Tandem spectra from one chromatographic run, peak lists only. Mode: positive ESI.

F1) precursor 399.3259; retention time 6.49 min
top (above 50% of base peak): 81.0704 / 95.0859 / 137.1324
high (15-50%): 109.1014 / 121.1015 / 123.1170 / 135.1168 / 149.1323 / 173.1324 / 175.1481 / 203.1791
mid (4-15%): 57.0705 / 63.9835 / 63.9872 / 67.0548 / 69.0704 / 71.0861 / 83.0860 / 93.0703 / 97.1016 / 107.0859 / 119.0858 / 133.1013 / 147.1162 / 159.1167 / 161.1325 / 163.1482 / 179.1794 / 187.1487 / 191.1799 / 201.1631 / 215.1790 / 219.1377 / 229.1945 / 296.2943 / 353.3193

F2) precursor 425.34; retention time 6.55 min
top (above 50% of base peak): 95.0860 / 109.1015 / 203.1431
high (15-50%): 69.0705 / 81.0704 / 93.0703 / 107.0859 / 119.0858 / 121.1013 / 123.1170 / 133.1012 / 135.1169 / 137.1326 / 147.1168 / 149.1325 / 159.1167 / 161.1324 / 163.1481 / 173.1327 / 175.1481 / 189.1640 / 191.1795 / 203.1794 / 407.3296 / 425.3383
mid (4-15%): 63.9879 / 67.0548 / 83.0861 / 105.0701 / 145.1009 / 177.1641 / 187.1479 / 201.1641 / 215.1802 / 217.1591 / 217.1942

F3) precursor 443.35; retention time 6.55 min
top (above 50% of base peak): 95.0859 / 109.1014 / 121.1013 / 135.1168
high (15-50%): 69.0705 / 81.0704 / 93.0702 / 105.0701 / 107.0859 / 119.0856 / 122.1044 / 123.1170 / 133.1012 / 137.1325 / 147.1170 / 149.1324 / 159.1167 / 161.1325 / 163.1481 / 173.1328 / 175.1483 / 189.1638 / 191.1794 / 192.1824 / 201.1638 / 203.1799
mid (4-15%): 96.0893 / 136.1200 / 145.1008 / 148.1196 / 177.1638 / 187.1472 / 190.1674 / 204.1832 / 215.1789 / 216.1829

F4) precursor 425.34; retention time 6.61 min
top (above 50% of base peak): 81.0705 / 95.0860 / 109.1015 / 137.1325
high (15-50%): 69.0706 / 89.0602 / 93.0704 / 105.0702 / 107.0859 / 119.0857 / 121.1014 / 123.1170 / 133.1012 / 135.1169 / 147.1169 / 149.1327 / 159.1168 / 161.1327 / 189.1638 / 191.1794 / 201.1637 / 203.1795
mid (4-15%): 57.0706 / 64.0643 / 67.0549 / 83.0861 / 133.0861 / 145.1012 / 163.1479 / 173.1325 / 175.1482 / 177.1645 / 185.1325 / 187.1482 / 199.1480 / 217.1953

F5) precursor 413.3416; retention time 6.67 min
top (above 50% of base peak): 81.0704 / 95.0860 / 107.0859 / 109.1015 / 121.1014 / 161.1326
high (15-50%): 69.0705 / 83.0860 / 93.0704 / 105.0702 / 119.0857 / 123.1169 / 133.1013 / 135.1169 / 137.1326 / 147.1169 / 149.1325 / 163.1483 / 175.1483 / 177.1638 / 179.1433 / 187.1484 / 189.1637 / 191.1796 / 203.1794 / 217.1953 / 223.1695 / 231.2107
mid (4-15%): 55.0549 / 67.0547 / 97.1015 / 167.1065 / 173.1326 / 181.1226 / 215.1785 / 371.2097

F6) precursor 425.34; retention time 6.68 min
top (above 50% of base peak): 81.0704 / 95.0859 / 109.1014
high (15-50%): 63.9627 / 69.0704 / 93.0702 / 105.0702 / 107.0858 / 119.0856 / 121.1013 / 123.1169 / 133.1011 / 135.1168 / 137.1324 / 147.1168 / 149.1324 / 159.1165 / 161.1324 / 163.1478 / 173.1325 / 175.1483 / 187.1482 / 189.1638 / 191.1793 / 201.1636 / 203.1796 / 217.1948
mid (4-15%): 57.0706 / 67.0547 / 83.0859 / 89.0602 / 145.1009 / 177.1636 / 199.1475 / 215.1798 / 229.1950

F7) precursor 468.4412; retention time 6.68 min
top (above 50% of base peak): 311.2942 / 368.3521
high (15-50%): 62.0607 / 85.0653 / 102.0916 / 369.3552
mid (4-15%): 57.0706 / 64.0222 / 67.0548 / 81.0704 / 83.0859 / 84.0813 / 89.0602 / 95.0859 / 123.1168 / 312.2975 / 328.3208 / 468.4405

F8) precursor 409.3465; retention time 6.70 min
top (above 50% of base peak): 81.0703 / 95.0858 / 149.1324 / 163.1480 / 255.2104
high (15-50%): 69.0703 / 93.0702 / 105.0701 / 107.0857 / 109.1013 / 119.0855 / 121.1013 / 123.1168 / 133.1012 / 135.1166 / 137.1323 / 145.1008 / 147.1167 / 159.1167 / 161.1319 / 173.1324 / 175.1479 / 177.1635 / 187.1479 / 189.1637 / 201.1635 / 203.1792 / 213.1631 / 215.1790 / 227.1794 / 229.1948 / 241.1944 / 243.2105 / 269.2260 / 391.3352 / 409.3466

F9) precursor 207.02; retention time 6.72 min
top (above 50% of base peak): 115.9642
high (15-50%): 133.9746
mid (4-15%): 107.0858 / 133.1013 / 135.1167 / 147.1167 / 189.1636

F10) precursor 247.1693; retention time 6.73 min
top (above 50% of base peak): 201.1637
high (15-50%): 95.0859 / 107.0859 / 119.0858 / 133.1013 / 145.1012 / 159.1169 / 173.1326 / 177.0910
mid (4-15%): 55.0550 / 69.0705 / 81.0703 / 93.0703 / 105.0703 / 109.1015 / 121.1015 / 131.0856 / 135.1170 / 147.1169 / 151.0751 / 161.1324 / 163.0751 / 173.0962 / 187.1485 / 191.1067 / 202.1663 / 229.1584 / 229.1952 / 247.1699

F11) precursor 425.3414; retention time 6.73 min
top (above 50% of base peak): 81.0704 / 95.0860 / 107.0859 / 109.1015 / 121.1014
high (15-50%): 67.0549 / 69.0706 / 93.0704 / 105.0702 / 119.0858 / 123.1171 / 133.1014 / 135.1171 / 137.1325 / 145.1012 / 147.1169 / 149.1328 / 159.1169 / 161.1325 / 163.1479 / 173.1327 / 175.1482 / 177.1645 / 187.1482 / 189.1636 / 191.1797 / 201.1632 / 203.1430 / 203.1804 / 425.3419
mid (4-15%): 83.0859 / 97.1015 / 111.0807 / 185.1324 / 199.1484 / 213.1634

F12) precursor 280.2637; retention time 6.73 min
top (above 50% of base peak): 67.0549 / 69.0705 / 81.0705 / 83.0861 / 95.0860 / 109.1015
high (15-50%): 55.0549 / 57.0706 / 93.0703 / 97.1016 / 100.0761 / 107.0859 / 114.0915 / 119.0859 / 121.1013 / 123.1171 / 133.1013 / 135.1170 / 147.1171 / 161.1327 / 245.2266 / 263.2367
mid (4-15%): 71.0861 / 79.0548 / 97.0655 / 105.0705 / 111.0807 / 111.1171 / 125.0961 / 128.1071 / 137.1324 / 149.1326 / 151.1482 / 163.1483 / 175.1485 / 189.1641

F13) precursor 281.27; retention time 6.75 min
top (above 50% of base peak): 69.0704 / 81.0703 / 83.0860 / 95.0858 / 97.1015 / 109.1013
high (15-50%): 55.0549 / 57.0705 / 67.0548 / 71.0860 / 93.0702 / 100.0760 / 107.0858 / 114.0915 / 119.0857 / 121.1013 / 123.1169 / 133.1011 / 135.1168 / 137.1325 / 147.1167 / 149.1325 / 245.2261 / 263.2361
mid (4-15%): 86.0604 / 91.0545 / 96.0894 / 97.0653 / 105.0703 / 111.0807 / 111.1170 / 125.0960 / 128.1071 / 161.1325 / 163.1482 / 175.1481

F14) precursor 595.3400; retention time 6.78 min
top (above 50% of base peak): 511.2716 / 529.2823
high (15-50%): 480.2170 / 495.2404 / 496.2468 / 530.2853 / 531.2980
mid (4-15%): 494.2321 / 512.2755 / 513.2516 / 513.2844 / 532.3011 / 571.3278

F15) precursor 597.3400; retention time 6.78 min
top (above 50% of base peak): 513.2681 / 530.2859 / 531.2792
high (15-50%): 482.2140 / 496.2419 / 497.2382 / 498.2444 / 512.2753 / 514.2686 / 532.2963 / 533.2946
mid (4-15%): 480.2110 / 481.2195 / 495.2332 / 511.2682 / 515.2767 / 529.2832 / 534.2950

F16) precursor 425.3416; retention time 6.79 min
top (above 50% of base peak): 81.0704 / 95.0860 / 107.0860 / 109.1016 / 121.1015 / 133.1013 / 149.1324 / 203.1431
high (15-50%): 57.0706 / 69.0705 / 89.0602 / 93.0702 / 105.0705 / 111.0808 / 119.0859 / 123.1169 / 135.1171 / 137.1330 / 145.1012 / 147.1168 / 159.1171 / 161.1326 / 163.1487 / 173.1327 / 175.1481 / 177.1632 / 187.1481 / 189.1631 / 201.1639 / 203.1800 / 205.1583 / 213.1637 / 215.1788 / 231.1742 / 407.3293 / 425.3422

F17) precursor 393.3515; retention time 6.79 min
top (above 50% of base peak): 81.0705 / 95.0860 / 109.1015 / 123.1170 / 269.2263 / 393.3518
high (15-50%): 69.0705 / 83.0861 / 107.0859 / 119.0858 / 121.1014 / 133.1014 / 135.1170 / 137.1326 / 145.1013 / 147.1170 / 149.1326 / 159.1169 / 161.1325 / 171.1169 / 173.1326 / 175.1482 / 185.1326 / 187.1482 / 189.1639 / 199.1481 / 201.1640 / 213.1638 / 215.1794 / 227.1794 / 241.1950 / 255.2107
mid (4-15%): 67.0549 / 93.0703 / 105.0702 / 131.0857

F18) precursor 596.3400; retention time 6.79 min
top (above 50% of base peak): 511.2720 / 512.2753 / 529.2829 / 530.2860 / 531.2922
high (15-50%): 480.2172 / 481.2203 / 495.2406 / 496.2461 / 497.2457 / 513.2681 / 532.3020
mid (4-15%): 303.0887 / 482.2147 / 494.2330 / 498.2451 / 514.2871 / 533.2950

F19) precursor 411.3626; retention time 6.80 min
top (above 50% of base peak): 81.0705 / 95.0861 / 107.0860 / 109.1016 / 121.1015 / 135.1171 / 149.1327 / 163.1483 / 189.1641
high (15-50%): 69.0706 / 83.0861 / 93.0705 / 105.0704 / 119.0859 / 123.1172 / 133.1014 / 147.1170 / 159.1171 / 161.1327 / 173.1327 / 175.1485 / 177.1640 / 187.1483 / 191.1795 / 201.1642 / 203.1798 / 215.1798 / 229.1955 / 393.3522
mid (4-15%): 137.1326 / 145.1017 / 179.1431 / 217.1952 / 231.2110 / 243.2113 / 411.3651

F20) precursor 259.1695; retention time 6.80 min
top (above 50% of base peak): 213.1640
high (15-50%): 171.1170
mid (4-15%): 107.0860 / 119.0859 / 131.0859 / 143.0857 / 145.1014 / 157.1014 / 177.0914 / 185.1326 / 214.1675 / 231.1747 / 259.1696

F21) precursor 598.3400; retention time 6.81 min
top (above 50% of base peak): 513.2689 / 514.2710 / 531.2798 / 532.2820 / 533.2928
high (15-50%): 482.2138 / 497.2371 / 498.2420 / 499.2455 / 515.2778 / 534.2972
mid (4-15%): 483.2155 / 484.2164 / 496.2334 / 516.2842 / 535.2963

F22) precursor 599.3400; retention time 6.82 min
top (above 50% of base peak): 498.2390 / 499.2410 / 514.2718 / 515.2684 / 532.2821 / 533.2794
high (15-50%): 483.2158 / 484.2120 / 497.2337 / 500.2448 / 513.2679 / 516.2750 / 534.2966 / 535.2953
mid (4-15%): 517.2847 / 531.2816

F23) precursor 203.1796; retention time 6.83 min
top (above 50% of base peak): 133.1015 / 147.1171 / 203.1798
high (15-50%): 81.0706 / 95.0861 / 105.0704 / 107.0860 / 109.1016 / 119.0859 / 121.1015 / 161.1327
mid (4-15%): 55.0549 / 67.0551 / 69.0706 / 83.0861 / 91.0547 / 93.0704 / 123.1172 / 135.1169 / 145.1013 / 175.1484
low (below 4%): 79.0547 / 120.0893 / 131.0856 / 134.1050 / 146.1048 / 148.1208 / 159.1171 / 160.1248

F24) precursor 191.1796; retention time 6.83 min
top (above 50% of base peak): 95.0861 / 107.0860 / 109.1016 / 121.1015 / 135.1171 / 191.1797
high (15-50%): 69.0706 / 81.0705 / 83.0861 / 93.0704 / 149.1328
mid (4-15%): 55.0551 / 57.0706 / 67.0549 / 79.0547 / 97.1018 / 105.0702 / 119.0858 / 122.1047 / 123.1171 / 133.1013 / 135.0806 / 136.1207 / 145.1014 / 173.0962 / 173.1329
low (below 4%): 96.0894

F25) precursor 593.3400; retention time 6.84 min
top (above 50% of base peak): 570.3254
high (15-50%): 569.3284
mid (4-15%): 63.9826 / 393.1878 / 395.2039 / 450.2552 / 461.2530 / 463.2651 / 477.2446 / 495.2558 / 552.3115 / 571.3289

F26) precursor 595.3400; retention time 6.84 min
top (above 50% of base peak): 511.2721 / 529.2830
high (15-50%): 480.2182 / 495.2411 / 496.2494 / 531.2986
mid (4-15%): 64.0208 / 494.2288 / 512.2769 / 513.2836 / 530.2878 / 532.2988

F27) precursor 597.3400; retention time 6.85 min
top (above 50% of base peak): 513.2686 / 531.2792
high (15-50%): 482.2143 / 496.2409 / 497.2399 / 498.2465 / 512.2761 / 530.2858 / 532.2977 / 533.2947
mid (4-15%): 481.2185 / 495.2346 / 511.2694 / 514.2719 / 515.2825

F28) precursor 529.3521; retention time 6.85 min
top (above 50% of base peak): 229.1201
high (15-50%): 261.1459 / 397.2354
mid (4-15%): 81.0705 / 109.0264 / 188.1201 / 203.1044 / 240.7973 / 241.7999 / 248.9560 / 257.2695 / 270.8741 / 359.7504 / 438.4556 / 465.2997 / 484.0463

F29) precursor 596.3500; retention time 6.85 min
top (above 50% of base peak): 511.2728 / 512.2763 / 529.2838 / 530.2874 / 531.2943
high (15-50%): 480.2169 / 481.2204 / 495.2413 / 496.2471 / 497.2466 / 513.2709 / 532.3019 / 533.2953
mid (4-15%): 482.2114 / 494.2336 / 498.2522 / 514.2872 / 515.2808

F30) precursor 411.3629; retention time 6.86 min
top (above 50% of base peak): 95.0858 / 107.0857 / 109.1013 / 121.1013 / 135.1167 / 149.1323 / 163.1479 / 189.1636
high (15-50%): 64.0194 / 69.0703 / 81.0703 / 93.0702 / 105.0702 / 119.0855 / 123.1169 / 133.1012 / 145.1011 / 147.1166 / 159.1165 / 161.1322 / 173.1327 / 175.1480 / 177.1638 / 187.1477 / 191.1786 / 201.1636 / 203.1793 / 215.1791 / 229.1947 / 231.2099 / 393.3542
mid (4-15%): 83.0860 / 137.1324 / 179.1428 / 217.1947 / 411.3636

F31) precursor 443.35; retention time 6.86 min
top (above 50% of base peak): 95.0858 / 137.1324 / 165.1272 / 193.1584
high (15-50%): 81.0703 / 107.0856 / 109.1014 / 121.1011 / 123.1167 / 133.1011 / 135.1167 / 138.1359 / 147.1169 / 149.1323 / 151.1115 / 179.1429 / 187.1476 / 191.1427 / 407.3313 / 425.3397
mid (4-15%): 69.0702 / 82.0737 / 83.0858 / 96.0891 / 119.0857 / 142.9384 / 159.1168 / 161.1323 / 163.1477 / 173.1322 / 175.1481 / 189.1637 / 201.1632 / 215.1789 / 219.1737 / 241.1943

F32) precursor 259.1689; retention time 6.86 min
top (above 50% of base peak): 213.1635
high (15-50%): 171.1165
mid (4-15%): 81.0703 / 95.0859 / 107.0858 / 119.0856 / 131.0854 / 133.1010 / 143.0855 / 145.1010 / 157.1010 / 159.1166 / 175.1113 / 177.0908 / 185.1324 / 214.1668 / 231.1743 / 259.1688

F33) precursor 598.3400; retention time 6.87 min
top (above 50% of base peak): 513.2689 / 531.2797 / 532.2820 / 533.2928
high (15-50%): 482.2140 / 497.2369 / 498.2426 / 499.2454 / 514.2712 / 515.2696 / 534.2980
mid (4-15%): 64.0853 / 89.0603 / 483.2149 / 496.2317 / 512.2722 / 516.2534 / 535.2947

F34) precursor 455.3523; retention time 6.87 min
top (above 50% of base peak): 189.1639 / 207.1745 / 229.1588
high (15-50%): 135.1170 / 215.1432 / 231.1746 / 233.1537 / 247.1692 / 437.3412
mid (4-15%): 64.0842 / 81.0705 / 95.0859 / 107.0860 / 109.1016 / 119.0858 / 121.1015 / 125.0601 / 133.1013 / 139.0758 / 147.1174 / 149.1331 / 161.1328 / 163.1483 / 175.1119 / 187.1486 / 190.1679 / 205.1587 / 208.1777 / 230.1620 / 234.1575 / 243.1744 / 257.1903 / 283.2065 / 419.3313 / 438.3450 / 455.3551

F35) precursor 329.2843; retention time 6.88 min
top (above 50% of base peak): 81.0704 / 93.0704 / 95.0860 / 107.0859 / 109.1015 / 121.1015 / 135.1169 / 147.1168 / 161.1327
high (15-50%): 57.0706 / 67.0549 / 69.0706 / 75.0267 / 85.0654 / 93.0370 / 105.0703 / 119.0858 / 123.1172 / 131.0858 / 133.1012 / 145.1013 / 149.1328 / 159.1166 / 163.1482 / 173.1328 / 175.1483 / 177.1641 / 187.1479 / 189.1639 / 201.1641 / 203.1795 / 213.1636 / 215.1794 / 283.2420 / 311.2724 / 329.2831

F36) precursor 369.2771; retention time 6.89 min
top (above 50% of base peak): 81.0704 / 95.0858 / 369.2759
high (15-50%): 69.0705 / 93.0703 / 105.0702 / 107.0859 / 109.1015 / 119.0857 / 121.1015 / 123.1170 / 133.1011 / 135.1169 / 145.1014 / 147.1167 / 149.1329 / 159.1169 / 161.1328 / 173.1327 / 187.1482 / 189.1638 / 323.2734 / 324.3255
mid (4-15%): 55.0549 / 67.0548 / 83.0862 / 85.0652 / 111.0810 / 137.1326 / 171.1167 / 175.1487 / 185.1326 / 203.1797 / 213.1637 / 215.1788 / 227.1793

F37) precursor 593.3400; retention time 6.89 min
top (above 50% of base peak): 570.3240
high (15-50%): 571.3267
mid (4-15%): 393.1875 / 395.2024 / 449.2505 / 450.2591 / 461.2533 / 463.2658 / 475.2310 / 477.2456 / 495.2584 / 552.3125 / 569.3282

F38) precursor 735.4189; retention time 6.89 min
top (above 50% of base peak): 457.2308
high (15-50%): 735.4181
mid (4-15%): 64.0207 / 253.0792 / 441.2354 / 458.2336 / 513.2551 / 514.2648 / 679.3558

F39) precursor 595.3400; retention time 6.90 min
top (above 50% of base peak): 511.2718 / 529.2823
high (15-50%): 480.2164 / 495.2399 / 496.2477 / 531.2978
mid (4-15%): 494.2334 / 497.2538 / 512.2739 / 513.2823 / 530.2852 / 532.3000 / 571.3274

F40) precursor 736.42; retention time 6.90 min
top (above 50% of base peak): 457.2311
high (15-50%): 458.2343 / 736.4220
mid (4-15%): 181.0706 / 253.0795 / 441.2361 / 442.2397 / 514.2628 / 679.3567 / 680.3582

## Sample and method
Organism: Euphorbiaceae
Mass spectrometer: Q-Exactive Plus
Preparation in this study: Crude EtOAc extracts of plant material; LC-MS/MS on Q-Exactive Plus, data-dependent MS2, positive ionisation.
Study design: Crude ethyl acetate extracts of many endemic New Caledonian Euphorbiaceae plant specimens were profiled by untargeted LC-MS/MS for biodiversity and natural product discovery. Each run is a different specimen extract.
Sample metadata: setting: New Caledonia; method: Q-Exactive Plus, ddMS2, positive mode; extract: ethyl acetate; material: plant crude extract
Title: New Caledonian Euphorbiaceae part2
